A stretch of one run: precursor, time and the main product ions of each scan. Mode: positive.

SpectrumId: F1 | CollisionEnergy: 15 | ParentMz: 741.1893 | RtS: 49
109.1028 70
121.0306 102
139.0408 74
149.0230 999
150.0255 187
193.0493 676
194.0521 79
257.1183 272
297.0344 66
301.1438 146
341.0653 263
423.1426 142
467.1721 106
741.1922 672

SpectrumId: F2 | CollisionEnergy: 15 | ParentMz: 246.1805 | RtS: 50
100.0762 544
107.0751 77
117.1015 999
117.1054 366
118.0882 101
149.0654 117
161.0947 68
164.9818 55
167.1194 72
172.1137 87
192.9864 66
207.0261 74
207.0345 53
246.1781 149

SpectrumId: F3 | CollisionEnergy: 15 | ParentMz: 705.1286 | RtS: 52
109.1020 34
149.0244 204
150.0238 42
150.0296 62
193.0501 123
207.0674 47
238.0785 27
341.0637 46
342.0668 35
385.0912 53
511.1950 29
543.7947 35
578.1313 85
705.1286 999

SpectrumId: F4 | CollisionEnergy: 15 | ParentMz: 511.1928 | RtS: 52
121.0282 193
149.0236 999
150.0256 169
193.0485 831
194.0544 84
297.0410 88
301.1413 65
319.1575 60
341.0591 125
341.0688 98
342.0664 53
385.0908 331
422.4685 114
511.1937 559

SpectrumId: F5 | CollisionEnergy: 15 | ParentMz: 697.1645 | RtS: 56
112.8938 27
123.0815 25
123.9431 34
152.1472 23
193.0466 71
311.2979 30
426.7290 46
431.9358 33
433.4038 22
473.1462 22
551.8880 32
562.3763 24
673.7651 35
697.1623 999

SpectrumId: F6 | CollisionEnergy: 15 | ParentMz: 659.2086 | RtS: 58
109.1011 72
121.0285 189
149.0233 999
150.0267 84
193.0490 567
237.0781 47
257.1174 61
301.1472 64
341.0603 116
341.0670 145
385.0906 105
389.8478 55
533.0988 62
659.2083 622

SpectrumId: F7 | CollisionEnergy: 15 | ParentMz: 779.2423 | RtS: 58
114.8913 15
207.0591 21
207.0678 19
237.0827 19
426.2023 15
462.1581 26
465.2254 15
471.2810 14
484.2816 20
509.4531 18
632.0352 16
695.7262 16
777.1561 14
779.2429 999

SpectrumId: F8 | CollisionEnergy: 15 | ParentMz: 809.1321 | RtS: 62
112.8954 77
149.0235 105
184.0717 62
193.0465 90
194.0494 73
194.0832 69
235.1231 62
237.0777 131
358.3481 63
502.8716 63
538.4889 99
807.1156 108
807.1360 76
809.1316 999

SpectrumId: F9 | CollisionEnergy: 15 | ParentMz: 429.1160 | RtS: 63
121.0285 187
149.0233 999
150.0245 40
193.0495 889
194.0523 100
237.0745 250
238.0785 72
313.0708 61
341.0571 132
341.0644 392
342.0645 69
385.0911 412
386.0883 61
429.1152 670

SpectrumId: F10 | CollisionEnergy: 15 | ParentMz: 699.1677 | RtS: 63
109.1016 255
112.8958 366
121.0289 310
149.0220 607
193.0536 197
215.0320 327
333.1624 196
341.0697 234
385.0870 361
403.1031 183
429.1180 298
561.3865 387
577.1351 315
699.1630 999

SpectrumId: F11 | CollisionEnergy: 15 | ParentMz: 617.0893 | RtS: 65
121.0274 247
139.0409 75
147.0434 72
149.0234 999
175.0432 75
177.0600 71
191.0334 68
193.0486 864
237.0788 81
341.0589 196
385.0895 188
429.1186 68
577.1277 387
577.1387 410

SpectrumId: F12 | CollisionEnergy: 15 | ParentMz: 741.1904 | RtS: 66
109.1006 192
121.0306 103
145.9319 75
149.0231 999
193.0487 729
211.0392 73
257.1187 78
301.1434 195
341.0591 115
341.0676 182
379.2023 82
449.1584 94
467.1699 125
741.1898 599

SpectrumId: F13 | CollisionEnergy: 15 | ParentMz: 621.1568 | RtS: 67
121.0284 200
149.0231 999
150.0269 76
193.0495 711
194.0536 46
237.0736 131
341.0645 147
341.0703 61
385.0897 164
386.0925 35
429.1147 60
577.1301 482
578.1336 127
621.1561 845

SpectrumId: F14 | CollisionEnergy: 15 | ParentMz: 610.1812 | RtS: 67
147.0646 208
221.0849 752
250.9686 120
266.9992 799
267.9968 171
268.9955 116
281.0460 169
281.0520 372
282.0532 225
328.9673 97
355.0689 999
356.0699 346
357.0695 142
400.9810 293

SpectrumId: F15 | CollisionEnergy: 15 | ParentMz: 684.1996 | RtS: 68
147.0654 227
207.0299 238
207.0356 108
221.0838 416
266.9990 326
281.0486 153
281.0555 99
341.0163 999
342.0190 298
343.0141 189
355.0695 291
356.0692 110
429.0875 376
430.0880 256

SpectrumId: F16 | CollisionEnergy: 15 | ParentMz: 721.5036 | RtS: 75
101.0428 73
123.1149 79
149.0228 463
193.0479 125
202.1072 99
216.1221 155
237.0724 69
301.1392 74
385.0924 93
429.1126 67
517.3571 66
574.3516 62
703.2365 107
721.5034 999

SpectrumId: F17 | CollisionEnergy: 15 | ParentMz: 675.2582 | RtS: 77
109.1011 137
121.0290 169
149.0231 947
193.0491 758
210.0867 308
257.1161 205
301.1426 391
341.0642 385
385.0902 619
533.1031 160
641.1976 159
659.2087 999
660.2128 420
675.2571 549

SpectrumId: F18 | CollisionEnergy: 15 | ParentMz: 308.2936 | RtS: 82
108.0801 567
133.1016 653
149.1040 641
156.0945 456
179.0367 456
181.1011 999
182.0958 641
214.1434 666
243.1366 542
252.9506 765
266.8451 579
277.0783 493
294.0909 506
308.2909 604

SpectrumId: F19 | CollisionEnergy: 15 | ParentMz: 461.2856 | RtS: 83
165.0494 5
461.2858 999

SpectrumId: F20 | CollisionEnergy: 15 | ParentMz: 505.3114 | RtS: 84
505.3118 999

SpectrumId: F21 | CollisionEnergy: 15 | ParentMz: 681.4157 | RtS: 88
341.0182 9
681.4158 999

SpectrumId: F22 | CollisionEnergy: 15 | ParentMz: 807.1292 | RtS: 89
108.0833 13
149.0237 19
193.0459 19
203.0628 28
285.1740 9
473.2053 10
490.0193 11
535.4583 15
547.2426 12
551.5082 15
666.5403 19
690.9398 19
703.3797 10
807.1290 999

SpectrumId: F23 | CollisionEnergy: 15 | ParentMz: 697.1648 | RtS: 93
112.8955 64
149.0261 68
237.0756 74
283.2682 77
311.2965 69
423.0746 63
529.2084 101
530.2036 78
531.2004 55
625.3276 65
659.2797 55
670.3376 72
690.4382 59
697.1622 999

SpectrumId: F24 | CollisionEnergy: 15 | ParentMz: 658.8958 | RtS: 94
109.1019 91
121.0291 116
149.0238 999
150.0270 87
193.0492 628
194.0514 93
257.1146 71
301.1450 41
341.0657 222
342.0674 54
385.0866 71
385.0948 96
533.1067 65
658.9009 94

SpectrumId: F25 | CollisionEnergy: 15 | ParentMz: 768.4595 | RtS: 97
121.0280 60
133.0841 24
149.0236 537
150.0270 46
193.0491 999
194.0525 116
237.0754 31
297.0396 25
341.0648 105
385.0896 74
601.5192 24
768.4602 605

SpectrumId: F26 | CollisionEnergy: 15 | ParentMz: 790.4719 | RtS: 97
124.9996 42
133.0858 38
184.0730 350
185.0772 25
193.0495 18
623.4922 13
669.4852 43
754.4390 26
754.9456 32
755.4341 17
772.1872 19
783.0504 19
783.5491 16
790.4730 999

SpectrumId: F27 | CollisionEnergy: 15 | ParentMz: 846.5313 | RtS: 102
162.9568 27
184.0732 115
662.4603 42
663.4601 51
663.4759 33
664.4706 24
785.4476 76
786.4519 466
787.4565 650
788.4612 253
789.4734 139
790.4735 27
844.5173 73
846.5309 999

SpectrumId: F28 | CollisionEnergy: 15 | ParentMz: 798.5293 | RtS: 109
162.9556 37
184.0733 266
576.5072 29
577.5100 27
615.4574 25
737.4480 105
738.4517 519
739.4564 628
740.4596 201
741.4393 23
741.4639 47
796.5053 28
796.5225 84
798.5301 999

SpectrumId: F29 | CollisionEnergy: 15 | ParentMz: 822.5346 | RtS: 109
125.0002 40
184.0730 530
185.0754 38
638.4619 32
639.4607 25
761.4509 49
762.4521 329
763.4606 583
764.4645 260
765.4663 122
765.4842 76
766.4915 36
820.5203 71
822.5344 999

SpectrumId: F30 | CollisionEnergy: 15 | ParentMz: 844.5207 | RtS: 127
184.0757 20
623.5054 24
624.4944 25
661.4494 86
661.4683 48
662.4609 46
663.4633 28
784.4363 34
785.4462 764
786.4482 320
787.4554 243
788.4618 93
844.5198 999

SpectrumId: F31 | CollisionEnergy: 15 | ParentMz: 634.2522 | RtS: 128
149.0240 56
193.0508 25
531.1885 197
532.1942 51
533.1880 21
547.1855 999
548.1866 259
549.1859 148
550.1878 38
575.1757 23
576.2322 69
581.2399 29
621.1584 97
634.2519 383

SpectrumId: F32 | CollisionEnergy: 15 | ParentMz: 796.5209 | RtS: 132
162.9553 33
184.0734 135
575.5040 35
576.4995 19
592.2067 46
613.4583 45
736.4310 16
737.4458 621
738.4539 258
739.4433 77
739.4622 124
739.4794 30
740.4558 18
796.5199 999

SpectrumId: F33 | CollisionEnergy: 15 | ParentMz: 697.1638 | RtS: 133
114.8919 51
149.0216 48
188.0860 46
193.0509 81
237.0719 94
531.0015 48
549.1953 87
576.2246 43
590.1759 48
594.2004 51
596.1945 51
596.2244 88
639.4008 43
697.1627 999

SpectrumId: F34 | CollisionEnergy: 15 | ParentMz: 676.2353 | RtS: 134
109.1019 209
121.0286 140
149.0235 999
193.0493 662
194.0535 113
257.1176 117
301.1421 333
341.0647 368
385.0905 508
493.1829 158
533.1039 173
641.1959 114
659.2089 918
660.2126 331

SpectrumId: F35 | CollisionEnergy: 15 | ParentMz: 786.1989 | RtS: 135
121.0292 57
124.9997 50
149.0234 474
150.0279 43
184.0733 639
185.0732 42
185.0787 54
193.0494 999
194.0523 148
341.0653 76
385.0854 34
769.1697 776
770.1741 323
771.1754 77

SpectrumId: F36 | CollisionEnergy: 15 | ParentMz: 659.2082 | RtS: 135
109.1017 99
121.0277 143
149.0231 999
150.0268 81
193.0480 403
193.0530 146
194.0540 68
301.1423 66
341.0624 185
342.0665 68
385.0923 187
533.1049 80
659.2020 259
659.2147 331

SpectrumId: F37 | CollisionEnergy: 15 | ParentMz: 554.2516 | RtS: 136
163.9766 78
185.0776 37
193.0535 84
429.2258 61
500.2211 46
518.2191 97
518.2349 105
519.2290 91
536.2413 569
537.2350 233
538.2362 69
538.2590 41
542.5722 34
554.2507 999

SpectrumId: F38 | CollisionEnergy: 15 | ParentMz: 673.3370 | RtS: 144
121.0290 41
149.0234 270
193.0497 232
257.1172 43
301.1402 73
301.1475 41
341.0652 102
385.0912 141
493.1815 34
533.1042 56
641.1916 31
659.2080 335
660.2141 54
673.3364 999

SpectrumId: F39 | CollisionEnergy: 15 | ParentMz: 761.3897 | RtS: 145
125.0002 31
184.0735 375
185.0733 15
185.0788 22
186.0788 12
281.0458 11
282.0481 13
283.0478 11
623.4957 33
761.3887 999

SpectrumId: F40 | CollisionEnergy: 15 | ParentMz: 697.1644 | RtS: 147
123.9407 36
237.1504 36
282.0317 31
284.1863 50
301.1371 28
310.1922 25
312.3017 28
466.6566 37
523.6203 24
561.3710 28
574.1981 27
593.2117 30
620.2520 47
697.1635 999

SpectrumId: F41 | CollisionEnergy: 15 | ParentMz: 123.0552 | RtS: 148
123.0550 999
123.1527 30

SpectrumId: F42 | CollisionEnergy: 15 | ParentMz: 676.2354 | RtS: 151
109.1019 116
121.0286 158
149.0235 999
193.0494 934
257.1187 175
301.1428 330
341.0641 446
385.0903 486
386.0936 119
533.1034 212
641.1992 111
659.2063 914
659.2203 287
660.2117 425

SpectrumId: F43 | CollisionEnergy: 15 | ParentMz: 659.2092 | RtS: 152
109.1018 96
121.0289 122
149.0232 999
150.0257 78
193.0505 525
194.0533 58
237.0748 65
301.1404 72
341.0562 77
341.0669 203
342.0691 57
385.0919 131
533.1028 81
659.2087 640

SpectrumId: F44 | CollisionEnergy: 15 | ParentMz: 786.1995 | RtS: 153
121.0288 50
125.0009 25
149.0233 417
150.0259 33
184.0734 370
185.0752 43
193.0495 999
194.0529 102
237.0755 35
341.0651 74
385.0868 37
769.1717 767
770.1759 291
771.1788 76

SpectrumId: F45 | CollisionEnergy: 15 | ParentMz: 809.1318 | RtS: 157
124.9997 61
184.0729 999
185.0762 93
807.5667 29
809.1357 42

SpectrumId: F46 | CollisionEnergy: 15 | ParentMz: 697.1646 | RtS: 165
145.0486 40
184.0759 41
202.1040 40
311.2979 41
313.2801 35
395.0040 39
561.3796 47
576.2341 41
577.2367 64
579.2286 49
580.3758 36
601.1864 33
666.3618 41
697.1638 999

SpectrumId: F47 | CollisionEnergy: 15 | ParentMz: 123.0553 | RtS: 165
122.0597 54
123.0564 999

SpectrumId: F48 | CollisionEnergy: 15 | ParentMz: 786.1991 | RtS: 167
124.9987 43
149.0232 409
150.0269 37
184.0732 655
185.0766 68
193.0492 999
194.0527 137
341.0670 43
385.0894 72
769.1714 665
770.1740 297
770.1919 73
771.1709 51
771.1887 37

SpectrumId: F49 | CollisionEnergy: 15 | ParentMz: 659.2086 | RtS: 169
109.1016 73
121.0276 161
149.0232 999
193.0493 472
194.0542 71
257.1131 41
301.1424 48
325.0703 34
341.0636 195
341.0701 65
385.0911 128
533.1060 84
534.1064 39
659.2081 639

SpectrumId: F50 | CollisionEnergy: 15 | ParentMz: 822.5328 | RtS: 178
162.9556 101
184.0726 475
399.1077 90
592.1973 116
638.4512 92
762.4499 448
763.4510 476
763.4675 739
764.4487 117
764.4709 158
765.4608 102
765.4833 152
820.5278 99
822.5424 999

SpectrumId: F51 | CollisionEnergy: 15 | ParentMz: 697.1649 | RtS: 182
112.8968 53
123.0558 52
150.0277 57
184.0717 82
311.2912 94
311.2973 91
341.0634 55
419.3263 68
561.3695 57
573.0734 66
595.2173 68
596.2155 58
697.1578 999
697.1718 835

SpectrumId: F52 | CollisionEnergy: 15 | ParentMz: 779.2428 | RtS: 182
125.0002 65
184.0734 999
597.4819 39
779.2435 76

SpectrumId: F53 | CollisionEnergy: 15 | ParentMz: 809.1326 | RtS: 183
124.9994 84
184.0732 999
185.0766 152
186.0773 31
576.2370 23
807.5662 20
809.1293 95

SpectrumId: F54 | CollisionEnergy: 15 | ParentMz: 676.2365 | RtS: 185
109.1010 139
121.0286 164
149.0237 999
193.0496 781
257.1176 88
301.1416 294
302.1453 79
341.0639 345
385.0898 435
386.0925 157
533.1071 93
576.2368 88
659.2091 906
660.2106 286

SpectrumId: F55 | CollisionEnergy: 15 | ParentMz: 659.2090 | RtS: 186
109.1014 53
121.0288 184
149.0241 999
193.0498 568
237.0757 64
257.1189 62
301.1460 58
341.0570 77
341.0668 259
385.0936 113
533.1053 80
560.2678 59
576.2407 66
659.2090 510

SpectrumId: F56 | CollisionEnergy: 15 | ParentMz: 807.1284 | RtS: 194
124.9996 72
184.0732 999
185.0763 55
807.1285 208

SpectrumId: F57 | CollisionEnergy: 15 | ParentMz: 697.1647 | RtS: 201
123.9387 80
184.0777 65
193.0507 52
235.0596 72
298.1971 51
386.2391 48
417.3847 62
479.7017 50
561.3802 75
578.2252 75
594.2053 65
595.1981 57
636.1689 57
697.1608 999

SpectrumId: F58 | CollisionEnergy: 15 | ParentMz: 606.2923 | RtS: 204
104.1071 999
149.0243 55
209.1264 30
221.0822 53
221.0885 42
266.9989 129
281.0500 180
355.0688 246
355.0787 56
400.9811 75
547.2186 925
548.2224 285
549.2238 179
606.2924 559

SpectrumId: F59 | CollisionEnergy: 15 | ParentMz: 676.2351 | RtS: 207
109.1013 125
121.0291 150
149.0237 839
193.0493 755
301.1432 311
341.0638 345
385.0901 426
386.0926 116
493.1819 107
533.1037 126
576.2314 162
592.2058 99
659.2086 999
660.2137 310

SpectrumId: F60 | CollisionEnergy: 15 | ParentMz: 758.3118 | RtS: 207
124.9996 77
147.0660 46
149.0228 81
184.0731 999
185.0766 60
193.0503 87
221.0827 55
281.0494 114
281.0563 38
282.0504 47
301.1426 73
341.0161 70
741.2841 74
742.2910 47

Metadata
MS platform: Waters SYNAPT G2-S
